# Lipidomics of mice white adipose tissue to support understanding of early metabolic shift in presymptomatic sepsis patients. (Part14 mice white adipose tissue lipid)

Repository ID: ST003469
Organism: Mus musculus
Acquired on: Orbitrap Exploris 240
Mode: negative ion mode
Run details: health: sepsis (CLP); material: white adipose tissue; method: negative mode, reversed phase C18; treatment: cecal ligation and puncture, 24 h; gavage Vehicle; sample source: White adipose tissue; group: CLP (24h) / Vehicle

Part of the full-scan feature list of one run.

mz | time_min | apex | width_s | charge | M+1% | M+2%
224.027 | 3.30 | 2.4e5 | 4 | - | - | -
231.917 | 3.30 | 2.1e5 | 30 | - | - | -
655.068 | 3.30 | 2.1e5 | 3 | - | - | -
419.240 | 3.30 | 1.6e5 | 5 | - | - | -
221.889 | 3.30 | 1.6e5 | 29 | - | - | -
680.057 | 3.31 | 4.1e5 | 8 | 1 | 60 | -
257.819 | 3.31 | 2.0e5 | 14 | - | - | -
670.028 | 3.32 | 2.6e5 | 3 | 1 | 57 | 66
731.066 | 3.34 | 6.6e5 | 4 | 1 | 65 | 50
641.107 | 3.34 | 4.2e5 | 4 | - | - | -
821.116 | 3.34 | 2.5e5 | 5 | 1 | 74 | 67
803.105 | 3.34 | 1.6e5 | 4 | 1 | 73 | 52
530.142 | 3.36 | 9.9e5 | 4 | 1 | 31 | 90
785.092 | 3.36 | 6.9e5 | 3 | 1 | 76 | 43
540.171 | 3.36 | 5.8e5 | 4 | 1 | 29 | 65
459.313 | 3.36 | 4.4e5 | 4 | 1 | 27 | -
707.076 | 3.36 | 3.0e5 | 3 | 1 | 59 | 69
534.136 | 3.36 | 3.0e5 | 4 | - | - | -
805.992 | 3.36 | 2.6e5 | 4 | 1 | 66 | 108
473.250 | 3.36 | 2.5e5 | 4 | 1 | 25 | -
482.146 | 3.36 | 1.8e5 | 4 | 1 | 32 | 71
531.275 | 3.36 | 1.7e5 | 4 | - | - | -
734.098 | 3.36 | 1.6e5 | 3 | 1 | 63 | 49
795.964 | 3.36 | 1.5e5 | 3 | 1 | 47 | 87
572.372 | 3.37 | 1.8e5 | 5 | 1 | 33 | -
660.460 | 3.38 | 1.7e5 | 8 | 1 | 44 | -
205.840 | 3.42 | 4.4e5 | 30 | - | - | -
207.837 | 3.43 | 4.5e5 | 30 | - | - | -
621.111 | 3.43 | 3.7e5 | 3 | 1 | 44 | 29
640.036 | 3.43 | 2.8e5 | 4 | 1 | 52 | 64
630.006 | 3.43 | 2.5e5 | 3 | 1 | 47 | 97
734.018 | 3.44 | 4.3e5 | 3 | 1 | 55 | -
744.046 | 3.45 | 8.6e5 | 3 | 1 | 53 | -
755.076 | 3.45 | 3.5e5 | 5 | - | - | -
297.047 | 3.45 | 2.4e5 | 5 | 1 | 26 | -
203.074 | 3.45 | 2.3e5 | 4 | - | - | -
824.042 | 3.45 | 2.0e5 | 3 | 1 | 62 | -
690.329 | 3.45 | 1.6e5 | 3 | - | - | -
759.005 | 3.45 | 1.5e5 | 4 | - | - | -
593.122 | 3.46 | 8.4e5 | 4 | 1 | 50 | 22
